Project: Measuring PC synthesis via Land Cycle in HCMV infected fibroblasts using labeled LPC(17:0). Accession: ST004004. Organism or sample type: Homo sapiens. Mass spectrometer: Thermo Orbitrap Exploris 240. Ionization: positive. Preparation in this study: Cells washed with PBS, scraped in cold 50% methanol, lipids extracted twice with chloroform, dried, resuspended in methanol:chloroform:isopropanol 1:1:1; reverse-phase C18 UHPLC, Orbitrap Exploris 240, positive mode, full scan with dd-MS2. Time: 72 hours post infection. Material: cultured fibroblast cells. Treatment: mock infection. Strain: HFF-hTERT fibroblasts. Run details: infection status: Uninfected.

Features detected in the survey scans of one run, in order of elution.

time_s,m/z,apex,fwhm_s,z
336,799.719,1.0e5,5,-
336,860.665,1.0e5,3,-
336,443.389,1.0e5,6,-
336,721.490,9.3e4,3,-
336,327.326,8.8e4,5,-
336,428.322,8.1e4,5,-
336,484.417,7.8e4,4,-
336,363.157,7.0e4,35,-
336,906.258,6.6e4,18,-
336,449.308,5.6e4,3,-
336,562.410,4.8e4,19,-
337,397.271,6.0e5,6,1
337,460.436,5.4e5,5,1
337,741.639,5.1e5,3,-
337,416.354,3.7e5,5,1
337,825.733,3.3e5,5,-
337,772.591,2.9e5,4,-
337,769.572,2.7e5,4,1
337,469.311,2.7e5,5,-
337,746.595,2.4e5,3,-
337,784.682,2.1e5,4,-
337,384.316,2.1e5,5,-
337,449.285,2.1e5,6,-
337,468.315,1.6e5,4,-
337,764.605,1.6e5,5,-
337,552.402,1.5e5,7,-
337,707.598,1.4e5,3,-
337,465.250,1.4e5,6,-
337,791.597,1.4e5,4,1
337,472.285,1.3e5,3,-
337,809.608,1.3e5,3,-
337,399.327,1.3e5,6,-
337,517.290,1.2e5,5,-
337,790.601,1.2e5,3,-
337,824.714,1.2e5,3,-
337,494.311,1.1e5,5,-
337,801.575,1.1e5,3,-
337,665.588,1.0e5,5,-
337,415.358,9.8e4,5,-
337,528.479,9.7e4,5,-
337,763.564,8.7e4,3,-
337,299.294,8.6e4,6,-
337,732.517,7.1e4,12,-
337,419.352,6.6e4,5,-
337,446.420,5.8e4,7,-
337,462.266,5.7e4,16,-
337,574.316,5.6e4,12,-
337,965.616,5.4e4,5,-
337,454.374,5.3e4,26,-
337,710.496,5.2e4,7,-
337,467.221,5.1e4,41,-
338,771.573,6.4e5,5,1
338,767.635,5.7e5,6,1
338,428.279,2.9e5,4,1
338,443.268,2.6e5,6,1
338,537.191,2.5e5,4,-
338,812.713,2.5e5,3,1
338,485.436,1.5e5,5,-
338,816.640,1.5e5,6,-
338,473.282,1.4e5,5,-
338,688.499,1.3e5,5,-
338,798.716,1.3e5,6,-
338,429.319,1.2e5,6,-
338,783.612,1.2e5,4,-
338,693.613,1.1e5,8,-
338,511.255,1.1e5,5,-
338,811.717,9.7e4,3,-
338,466.275,9.5e4,5,-
338,439.256,9.5e4,5,-
338,293.284,9.2e4,5,-
338,751.571,9.2e4,3,-
338,516.293,9.0e4,5,-
338,419.262,8.6e4,8,-
338,500.448,8.0e4,5,-
338,718.501,7.9e4,9,-
338,492.426,7.7e4,19,-
338,436.355,6.9e4,12,-
338,812.586,6.3e4,9,-
338,484.350,5.5e4,26,-
339,296.295,1.6e5,4,-
339,750.527,1.3e5,8,1
339,424.217,8.6e4,11,-
339,568.191,8.4e4,5,-
339,742.501,5.8e4,16,-
339,455.315,5.3e4,6,-
340,381.167,2.0e5,111,-
340,368.425,1.3e5,7,-
340,441.373,1.3e5,5,-
340,491.392,7.7e4,7,-
340,332.292,7.0e4,4,-
340,503.107,5.7e4,5,-
340,544.456,5.1e4,8,-
340,780.593,4.8e4,4,-
340,702.213,5.4e5,4,1
340,677.582,1.1e5,9,1
340,731.481,1.1e5,3,-
340,279.093,1.1e5,53,-
340,613.181,5.6e4,5,-
340,717.554,5.2e4,5,-
340,679.473,4.8e4,13,-
